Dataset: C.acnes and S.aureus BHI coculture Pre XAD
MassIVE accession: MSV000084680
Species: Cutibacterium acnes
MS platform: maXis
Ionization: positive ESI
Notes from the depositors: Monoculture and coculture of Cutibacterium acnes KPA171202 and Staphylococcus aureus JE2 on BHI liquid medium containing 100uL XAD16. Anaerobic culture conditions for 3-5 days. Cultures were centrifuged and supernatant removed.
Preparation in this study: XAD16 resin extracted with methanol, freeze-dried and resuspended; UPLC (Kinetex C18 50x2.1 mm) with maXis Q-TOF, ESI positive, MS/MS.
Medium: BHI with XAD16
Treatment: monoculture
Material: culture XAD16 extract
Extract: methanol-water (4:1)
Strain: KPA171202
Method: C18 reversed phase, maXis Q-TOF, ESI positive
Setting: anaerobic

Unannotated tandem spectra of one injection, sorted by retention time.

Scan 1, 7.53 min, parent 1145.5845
155.070,"3"
175.085,"3"
183.152,"5"
215.080,"3"
223.075,"3"
233.136,"3"
263.169,"3"
296.169,"4"
320.156,"3"
344.181,"9"
345.167,"3"
383.226,"4"
404.176,"3"
453.193,"4"
473.221,"3"
539.301,"3"
540.291,"4"
583.327,"5"
584.319,"3"
653.388,"3"
746.268,"3"
753.405,"3"
780.407,"3"
828.450,"4"
889.314,"3"
1145.580,"100"

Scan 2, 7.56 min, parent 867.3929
437.193,"100"
438.197,"29"
453.172,"74"
454.174,"17"
455.169,"8"

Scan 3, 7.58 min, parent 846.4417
119.086,"88"
120.089,"10"
129.055,"6"
135.081,"38"
147.066,"6"
281.140,"30"
415.212,"74"
416.216,"20"
437.195,"100"

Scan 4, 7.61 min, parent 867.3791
211.142,"4"
229.157,"5"
437.193,"61"
438.196,"24"
439.203,"5"
453.169,"100"
454.173,"23"
455.165,"8"

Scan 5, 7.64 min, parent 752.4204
177.114,"7"
201.122,"5"
231.085,"7"
244.125,"11"
298.108,"4"
302.173,"4"
336.222,"5"
417.181,"7"
437.194,"100"
438.199,"17"
439.200,"7"
453.168,"11"
474.167,"6"

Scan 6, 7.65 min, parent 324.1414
99.045,"4"
115.039,"29"
120.083,"4"
121.079,"4"
123.118,"65"
124.115,"6"
124.149,"4"
125.095,"4"
133.054,"4"
155.032,"100"
156.033,"10"
185.073,"34"
207.039,"6"
208.171,"4"
213.066,"26"
219.163,"4"
235.105,"6"
248.168,"4"
277.143,"62"
278.147,"14"
279.116,"6"
279.147,"6"

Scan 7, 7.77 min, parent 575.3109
101.068,"6"
110.073,"7"
132.100,"5"
183.150,"7"
191.130,"5"
193.136,"5"
195.116,"5"
199.113,"9"
208.147,"6"
215.140,"100"
216.141,"23"
223.158,"8"
226.156,"17"
229.155,"10"
239.143,"5"
254.142,"13"
270.148,"14"
289.118,"7"
308.196,"11"
316.186,"21"
331.166,"6"
391.236,"13"
409.241,"23"
410.240,"5"
440.247,"5"
471.190,"5"
537.301,"12"
572.030,"6"

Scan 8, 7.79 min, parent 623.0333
204.973,"4"
287.944,"4"
289.942,"8"
290.928,"4"
331.953,"10"
351.961,"10"
393.970,"20"
395.963,"5"
413.975,"12"
415.973,"13"
455.986,"17"
457.983,"7"
475.992,"23"
477.990,"39"
478.989,"6"
540.006,"100"
541.009,"11"
558.016,"35"
623.032,"96"

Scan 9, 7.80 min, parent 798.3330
102.090,"4"
133.088,"5"
143.116,"3"
181.098,"3"
229.154,"6"
230.157,"4"
245.108,"4"
246.114,"3"
324.119,"3"
344.179,"3"
344.206,"3"
360.198,"4"
362.130,"3"
372.157,"6"
397.179,"4"
423.171,"3"
459.187,"23"
485.164,"3"
528.206,"5"
539.184,"3"
556.209,"5"
557.203,"4"
574.201,"12"
711.298,"4"
712.293,"3"
736.325,"3"
780.317,"4"
798.329,"100"

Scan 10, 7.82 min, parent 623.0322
269.935,"4"
287.948,"5"
289.944,"6"
290.929,"5"
331.955,"10"
351.960,"9"
353.957,"5"
373.967,"4"
393.971,"23"
395.967,"5"
413.977,"16"
415.971,"12"
455.987,"20"
457.984,"6"
475.993,"22"
477.988,"37"
478.987,"7"
540.007,"100"
541.011,"10"
558.016,"31"
623.032,"82"

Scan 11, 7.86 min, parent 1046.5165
211.145,"7"
226.158,"5"
227.111,"6"
229.153,"8"
230.114,"5"
244.128,"11"
245.114,"17"
274.085,"6"
342.182,"6"
344.186,"9"
356.140,"6"
373.182,"6"
383.226,"6"
428.211,"6"
478.252,"5"
486.266,"5"
509.263,"5"
527.178,"5"
549.265,"6"
579.250,"6"
583.324,"16"
699.347,"5"
820.309,"5"
827.422,"6"
828.445,"6"
829.435,"5"
1032.607,"5"
1046.518,"100"

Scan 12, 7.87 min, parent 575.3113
126.053,"4"
183.149,"6"
195.110,"4"
209.127,"4"
215.139,"100"
216.142,"11"
226.158,"9"
229.156,"7"
230.113,"6"
253.122,"6"
254.145,"4"
270.144,"25"
271.150,"5"
298.139,"5"
308.199,"15"
309.198,"4"
316.183,"5"
391.232,"8"
409.244,"14"
426.272,"4"
519.293,"8"
537.303,"11"

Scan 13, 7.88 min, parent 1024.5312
209.088,"11"
245.116,"49"
246.118,"6"
295.166,"71"
296.173,"22"
314.188,"21"
355.159,"24"
356.165,"10"
357.140,"6"
373.172,"28"
392.218,"60"
393.223,"11"
427.273,"7"
455.267,"17"
469.223,"6"
486.273,"6"
511.294,"26"
512.295,"9"
539.286,"100"
540.291,"44"
583.321,"46"
584.323,"28"
652.373,"64"
653.378,"35"
669.399,"7"
780.427,"21"
781.434,"12"
827.441,"7"

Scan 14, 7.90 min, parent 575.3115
169.129,"5"
183.146,"4"
195.112,"5"
199.109,"4"
211.145,"10"
215.139,"100"
216.140,"9"
226.154,"11"
229.152,"7"
251.147,"4"
253.114,"5"
254.156,"8"
270.145,"19"
271.147,"5"
280.202,"5"
294.180,"4"
298.140,"8"
308.196,"10"
365.225,"4"
391.235,"6"
409.242,"10"
537.302,"10"

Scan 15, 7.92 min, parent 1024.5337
148.058,"11"
209.092,"12"
245.112,"73"
295.163,"85"
296.174,"16"
314.185,"19"
342.185,"13"
355.163,"15"
356.160,"16"
373.175,"31"
392.219,"87"
393.224,"24"
455.264,"15"
486.266,"8"
511.294,"20"
512.295,"14"
539.287,"100"
540.293,"35"
541.293,"10"
583.321,"69"
584.326,"22"
585.333,"8"
652.366,"64"
653.377,"17"
780.432,"23"
781.435,"17"
827.428,"8"
828.425,"8"

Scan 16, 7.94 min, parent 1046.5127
245.114,"3"
286.184,"1"
302.146,"2"
344.187,"2"
345.189,"2"
374.172,"2"
380.144,"2"
392.048,"2"
392.219,"2"
400.083,"2"
437.156,"2"
455.268,"2"
490.210,"2"
499.286,"1"
511.286,"2"
539.297,"3"
583.359,"3"
638.365,"1"
644.327,"2"
653.378,"2"
675.237,"1"
718.231,"2"
799.340,"3"
827.445,"1"
849.415,"2"
918.449,"2"
1044.470,"2"
1046.512,"100"

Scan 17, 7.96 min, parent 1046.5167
147.075,"2"
148.059,"2"
183.147,"2"
185.092,"2"
203.103,"5"
229.169,"2"
244.124,"2"
245.112,"10"
246.113,"2"
295.171,"3"
326.208,"3"
356.118,"3"
373.174,"2"
374.163,"3"
409.166,"2"
427.277,"2"
455.265,"2"
455.678,"2"
486.267,"2"
522.292,"2"
541.202,"2"
553.310,"2"
583.320,"4"
620.260,"2"
670.342,"2"
827.429,"3"
918.475,"2"
1046.512,"100"

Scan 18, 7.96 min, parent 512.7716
120.080,"5"
199.106,"6"
207.114,"10"
209.090,"7"
214.142,"5"
217.133,"23"
227.101,"6"
238.093,"5"
245.113,"100"
246.119,"16"
265.101,"6"
283.126,"8"
292.074,"5"
295.162,"28"
314.185,"15"
320.140,"6"
330.209,"8"
342.183,"10"
355.156,"9"
358.208,"24"
359.227,"5"
392.218,"6"
393.219,"7"
455.259,"14"
472.288,"8"
473.305,"6"
486.272,"11"
487.271,"15"

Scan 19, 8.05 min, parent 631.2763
130.052,"7"
147.079,"7"
178.111,"5"
183.094,"16"
184.074,"25"
185.082,"5"
211.150,"6"
212.096,"6"
215.141,"5"
220.150,"7"
223.071,"5"
229.097,"100"
229.159,"6"
230.102,"17"
240.096,"8"
241.085,"17"
258.109,"27"
259.106,"4"
276.116,"13"
283.148,"5"
301.162,"5"
328.181,"6"
352.161,"5"
357.140,"6"
372.150,"6"
427.198,"5"
433.265,"5"
485.203,"9"

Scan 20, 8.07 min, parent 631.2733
132.105,"6"
139.126,"5"
147.083,"7"
155.078,"5"
159.089,"6"
183.092,"11"
184.077,"31"
195.079,"6"
199.104,"8"
213.064,"4"
215.137,"5"
216.107,"4"
217.111,"4"
223.073,"5"
229.097,"100"
229.155,"10"
230.100,"11"
240.100,"4"
241.079,"9"
244.131,"7"
255.162,"7"
258.108,"19"
259.112,"7"
276.115,"7"
283.139,"4"
302.162,"5"
356.156,"9"
360.197,"5"

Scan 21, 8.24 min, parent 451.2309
105.071,"6"
180.103,"6"
190.154,"6"
191.066,"6"
203.084,"6"
203.177,"6"
217.060,"6"
223.138,"12"
232.090,"6"
264.136,"6"
280.148,"10"
293.153,"6"
308.158,"6"
369.208,"6"
372.168,"8"
406.305,"6"
449.286,"12"
451.231,"100"

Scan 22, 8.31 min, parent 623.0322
248.979,"4"
269.938,"4"
287.948,"4"
289.944,"7"
290.926,"5"
291.940,"4"
329.956,"5"
331.954,"13"
333.948,"5"
351.960,"10"
353.953,"7"
373.962,"4"
393.971,"24"
395.966,"5"
413.976,"16"
415.971,"14"
455.986,"20"
457.985,"7"
475.994,"20"
477.987,"39"
478.989,"4"
540.004,"100"
541.008,"14"
558.016,"34"
559.016,"4"
623.031,"91"

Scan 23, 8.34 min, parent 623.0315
269.935,"6"
287.945,"5"
289.943,"8"
291.940,"4"
331.954,"10"
333.947,"5"
351.961,"9"
353.954,"4"
373.967,"5"
393.969,"23"
395.965,"6"
413.975,"16"
415.971,"16"
455.985,"17"
457.983,"4"
475.991,"26"
477.988,"39"
478.985,"5"
540.005,"100"
541.008,"12"
558.016,"35"
623.031,"96"

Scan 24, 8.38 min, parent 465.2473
120.083,"5"
167.119,"6"
171.078,"5"
175.026,"5"
176.140,"6"
176.965,"5"
179.090,"6"
190.161,"5"
197.026,"6"
209.141,"5"
214.056,"5"
227.021,"10"
233.090,"5"
311.296,"16"
368.357,"17"
369.129,"5"
465.244,"100"

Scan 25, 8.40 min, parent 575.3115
132.986,"9"
167.118,"12"
170.062,"7"
174.131,"13"
191.089,"7"
195.113,"9"
199.108,"10"
211.144,"25"
215.139,"100"
216.143,"10"
220.159,"7"
223.156,"16"
229.155,"13"
244.128,"9"
253.123,"10"
263.141,"15"
270.139,"17"
291.137,"9"
308.198,"25"
316.197,"9"
326.210,"12"
360.201,"8"
391.231,"14"
409.255,"9"
417.748,"7"
431.272,"8"
465.292,"8"
573.307,"14"

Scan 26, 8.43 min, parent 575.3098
183.150,"8"
185.055,"7"
195.114,"6"
199.110,"7"
209.123,"7"
211.146,"8"
215.139,"100"
216.143,"18"
223.145,"7"
229.154,"9"
251.146,"6"
253.116,"13"
254.150,"9"
264.183,"6"
270.145,"8"
295.018,"6"
298.141,"7"
308.195,"13"
309.200,"7"
316.193,"22"
359.201,"7"
391.242,"13"
395.161,"6"
409.245,"8"
473.157,"6"
474.754,"6"
519.316,"6"
537.300,"6"

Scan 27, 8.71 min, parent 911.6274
133.082,"5"
171.156,"6"
211.141,"5"
229.147,"6"
245.111,"5"
289.137,"8"
315.186,"5"
326.201,"5"
347.143,"5"
360.189,"10"
375.198,"5"
412.076,"5"
502.886,"5"
510.242,"5"
552.291,"5"
622.929,"5"
641.363,"5"
765.312,"5"
909.384,"7"
909.604,"6"
911.625,"100"

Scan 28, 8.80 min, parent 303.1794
114.058,"4"
119.087,"4"
121.011,"8"
125.059,"5"
137.009,"11"
153.011,"5"
154.004,"6"
155.020,"29"
156.017,"5"
158.061,"7"
171.014,"100"
172.015,"32"
173.013,"8"
178.063,"4"
190.048,"4"
203.102,"4"
219.090,"6"
221.101,"8"
237.102,"13"
237.142,"4"
239.097,"6"
240.123,"4"
303.178,"7"

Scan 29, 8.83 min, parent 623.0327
289.942,"7"
291.940,"5"
331.954,"10"
351.960,"9"
373.965,"5"
393.971,"19"
413.977,"14"
415.972,"13"
455.987,"19"
457.984,"5"
475.993,"23"
477.989,"37"
478.988,"5"
540.006,"100"
541.008,"9"
558.017,"33"
623.032,"89"

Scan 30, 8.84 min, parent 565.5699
116.067,"4"
138.126,"4"
140.037,"4"
171.076,"5"
177.113,"4"
209.090,"4"
210.087,"6"
223.108,"4"
241.092,"4"
281.295,"12"
282.038,"7"
282.278,"100"
283.279,"30"
284.279,"5"
293.108,"5"
299.300,"20"
300.301,"10"
309.321,"17"
310.311,"70"
311.314,"18"
327.333,"18"
328.336,"8"
331.266,"4"
359.104,"4"
389.206,"5"
510.203,"8"
521.251,"5"
563.276,"4"

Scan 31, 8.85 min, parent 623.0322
125.992,"5"
269.937,"6"
287.948,"5"
289.943,"8"
291.939,"4"
329.957,"5"
331.953,"15"
351.960,"9"
353.956,"5"
373.964,"5"
393.970,"22"
395.968,"4"
413.977,"15"
415.971,"14"
455.988,"18"
457.983,"5"
475.993,"20"
477.990,"37"
478.986,"6"
540.006,"100"
541.008,"13"
558.017,"30"
623.031,"85"

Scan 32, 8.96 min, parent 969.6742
115.088,"6"
117.092,"6"
197.091,"5"
229.153,"11"
233.175,"5"
255.995,"6"
277.990,"7"
371.132,"6"
423.201,"5"
597.051,"6"
967.644,"7"
969.666,"100"

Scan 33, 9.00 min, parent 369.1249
109.069,"2"
120.064,"2"
120.081,"2"
137.094,"2"
139.119,"2"
141.066,"2"
165.070,"27"
166.078,"43"
167.081,"6"
178.076,"3"
179.086,"6"
181.100,"16"
187.013,"4"
190.039,"2"
196.087,"6"
197.104,"4"
199.112,"6"
241.101,"6"
242.100,"3"
243.055,"9"
256.124,"12"
257.121,"3"
261.068,"43"
262.069,"5"
279.076,"20"
306.134,"2"
351.117,"3"
369.123,"100"

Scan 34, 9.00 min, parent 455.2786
133.103,"6"
166.076,"6"
175.076,"6"
209.159,"5"
220.164,"5"
229.118,"5"
235.207,"5"
252.948,"6"
255.039,"6"
312.155,"5"
369.124,"35"
370.127,"8"
391.161,"7"
408.241,"8"
453.291,"5"
455.274,"100"

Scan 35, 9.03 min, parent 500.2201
132.102,"14"
166.082,"4"
185.093,"4"
334.242,"5"
369.125,"100"
370.130,"18"
371.130,"6"

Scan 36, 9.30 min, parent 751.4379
144.040,"1"
184.079,"1"
186.052,"1"
201.099,"1"
219.176,"2"
229.150,"1"
230.106,"1"
231.140,"1"
234.231,"1"
245.141,"1"
292.089,"1"
321.988,"1"
323.186,"1"
329.137,"1"
340.144,"1"
395.205,"1"
414.172,"1"
416.169,"1"
435.215,"1"
473.256,"1"
485.239,"1"
488.192,"1"
518.279,"1"
584.229,"1"
639.426,"1"
661.403,"1"
749.269,"1"
751.437,"100"

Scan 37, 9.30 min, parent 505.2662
123.115,"8"
124.112,"25"
136.052,"100"
137.055,"7"
138.048,"30"
162.070,"4"
461.270,"6"
505.270,"8"

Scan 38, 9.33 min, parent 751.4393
102.090,"3"
170.054,"2"
181.079,"2"
208.120,"2"
211.098,"2"
212.148,"2"
220.958,"3"
229.153,"3"
269.101,"3"
295.182,"2"
305.046,"2"
312.148,"2"
317.212,"2"
326.201,"2"
331.164,"3"
336.148,"3"
367.084,"2"
381.286,"3"
396.218,"2"
419.306,"3"
433.250,"3"
438.199,"3"
452.271,"2"
508.213,"3"
749.300,"4"
749.419,"20"
751.436,"100"

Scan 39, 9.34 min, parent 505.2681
105.069,"6"
110.108,"6"
124.114,"12"
136.053,"100"
138.049,"29"
138.089,"6"
147.075,"6"
148.079,"8"
162.066,"19"
197.134,"6"
213.161,"12"
214.165,"6"
229.153,"8"
241.091,"6"
247.013,"6"
247.115,"6"
255.070,"7"
276.158,"9"
305.249,"7"
360.190,"6"
444.358,"7"
461.268,"8"
462.302,"7"
463.280,"9"
485.302,"12"
502.278,"6"
503.298,"7"
505.263,"14"

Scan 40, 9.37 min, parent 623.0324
269.939,"4"
287.948,"4"
289.943,"5"
291.939,"4"
331.956,"12"
351.959,"8"
353.957,"4"
373.966,"4"
393.971,"21"
413.979,"14"
415.975,"15"
455.988,"20"
457.985,"6"
475.993,"22"
477.990,"35"
540.006,"94"
541.008,"13"
558.017,"32"
623.031,"100"

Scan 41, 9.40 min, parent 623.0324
289.944,"7"
290.929,"4"
331.955,"13"
351.961,"7"
353.954,"6"
373.964,"5"
393.971,"20"
395.968,"4"
413.977,"16"
415.974,"11"
455.989,"22"
457.984,"8"
475.993,"22"
477.990,"41"
540.007,"100"
541.011,"12"
558.017,"31"
559.018,"4"
623.033,"90"

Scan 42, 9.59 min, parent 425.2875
118.085,"2"
133.064,"2"
137.139,"2"
166.031,"2"
167.138,"2"
173.135,"2"
174.057,"2"
189.019,"2"
197.011,"2"
197.074,"2"
198.992,"3"
207.094,"2"
209.123,"2"
213.006,"3"
213.069,"3"
214.988,"2"
217.127,"2"
229.006,"3"
231.016,"2"
247.019,"2"
265.114,"2"
266.077,"2"
308.085,"2"
324.326,"14"
325.331,"3"
423.144,"2"
423.277,"2"
425.287,"100"

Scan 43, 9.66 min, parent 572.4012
115.076,"28"
116.072,"29"
117.090,"63"
118.087,"48"
133.085,"45"
135.102,"34"
140.046,"25"
157.124,"43"
175.134,"100"
177.110,"59"
179.104,"37"
179.160,"27"
197.115,"25"
221.159,"32"
228.242,"28"
232.051,"27"
237.133,"43"
291.226,"34"
324.091,"28"
352.218,"27"
371.228,"55"
384.119,"29"
426.291,"32"
429.278,"28"
447.297,"62"
504.307,"27"
554.433,"31"
562.375,"30"

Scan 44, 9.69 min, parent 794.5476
132.103,"36"
439.201,"8"
495.265,"62"
496.268,"17"
551.329,"100"
552.329,"28"
553.332,"7"
607.390,"86"
608.388,"38"
609.396,"8"
663.453,"60"
664.456,"33"
665.456,"9"
685.428,"4"

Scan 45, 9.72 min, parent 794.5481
132.103,"23"
136.062,"5"
439.201,"9"
495.266,"75"
496.270,"22"
551.329,"100"
552.330,"32"
553.335,"6"
607.392,"85"
608.394,"30"
609.401,"8"
663.455,"59"
664.454,"23"
665.460,"6"

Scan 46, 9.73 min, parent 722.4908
439.203,"12"
495.265,"75"
496.268,"23"
551.328,"75"
552.331,"26"
553.338,"4"
607.390,"61"
608.395,"25"
609.399,"5"
663.453,"28"
664.457,"12"
685.437,"100"
686.438,"6"

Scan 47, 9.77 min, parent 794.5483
132.102,"19"
439.203,"9"
495.264,"75"
496.268,"26"
497.272,"5"
551.327,"100"
552.330,"29"
553.334,"7"
607.391,"94"
608.394,"39"
609.400,"7"
663.452,"58"
664.456,"25"
665.456,"7"

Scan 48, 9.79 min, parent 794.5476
132.101,"17"
439.203,"7"
495.265,"69"
496.266,"23"
497.276,"5"
551.328,"94"
552.332,"38"
553.335,"8"
607.390,"100"
608.393,"44"
609.398,"8"
663.452,"70"
664.456,"34"
665.459,"8"

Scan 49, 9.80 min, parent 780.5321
116.071,"5"
118.087,"18"
120.099,"4"
439.201,"14"
440.202,"4"
495.264,"77"
496.268,"24"
497.274,"7"
551.326,"100"
552.330,"35"
553.328,"8"
607.388,"91"
608.394,"39"
609.399,"11"
663.450,"55"
664.457,"23"
665.463,"5"

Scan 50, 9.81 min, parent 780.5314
116.072,"7"
118.086,"16"
120.103,"5"
439.202,"15"
495.266,"84"
496.270,"25"
497.271,"4"
551.328,"100"
552.331,"41"
553.329,"9"
607.390,"84"
608.393,"36"
609.402,"12"
663.449,"60"
664.456,"29"
665.459,"6"

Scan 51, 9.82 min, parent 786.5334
105.070,"4"
123.089,"4"
124.087,"100"
125.082,"27"
495.266,"16"
496.269,"5"
551.327,"15"
552.332,"9"
607.393,"17"
608.394,"6"
663.453,"10"
